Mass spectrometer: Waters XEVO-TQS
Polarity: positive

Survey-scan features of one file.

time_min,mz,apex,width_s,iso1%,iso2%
17.56,338.020,1.2e7,28,-,-
17.56,337.956,1.2e7,28,-,-
17.56,337.892,1.0e7,32,-,-
17.62,338.084,1.2e7,41,-,-
17.62,338.597,8.5e6,38,-,-
17.62,338.661,7.4e6,35,-,-
17.62,338.725,5.5e6,19,-,-
17.67,121.698,5.4e6,89,-,-
18.14,131.814,8.8e6,307,-,-
18.20,132.006,1.1e7,247,-,-
18.25,124.835,9.9e6,364,-,-
18.25,149.868,7.6e6,348,-,-
18.25,125.924,7.1e6,95,-,-
18.30,131.942,1.0e7,253,-,-
18.30,131.878,9.6e6,234,-,-
18.30,192.123,6.3e6,345,-,-
18.35,275.220,5.9e6,282,-,-
18.41,278.997,9.3e6,427,-,-
18.41,337.252,5.5e6,253,-,-
18.46,132.070,1.1e7,240,-,-
18.46,150.060,9.3e6,278,-,-
18.46,279.317,7.4e6,320,-,-
18.46,338.020,6.4e6,22,-,-
18.51,149.932,7.8e6,424,-,-
18.51,338.404,7.5e6,32,-,-
18.51,150.253,7.2e6,380,-,-
18.51,338.468,6.6e6,25,-,-
18.51,338.533,5.8e6,16,-,-
18.56,132.390,7.5e6,250,-,-
18.56,150.381,6.2e6,240,-,-
18.62,135.655,6.6e7,130,-,-
18.62,337.380,6.0e6,25,-,-
18.62,364.011,5.6e6,70,-,-
18.67,149.996,9.2e6,301,-,-
18.67,150.189,8.8e6,266,-,-
18.67,124.771,8.4e6,351,-,-
18.67,131.686,6.4e6,212,-,-
18.72,136.104,1.1e8,130,-,-
18.72,136.168,1.1e8,127,-,-
18.72,135.783,9.5e7,130,-,-
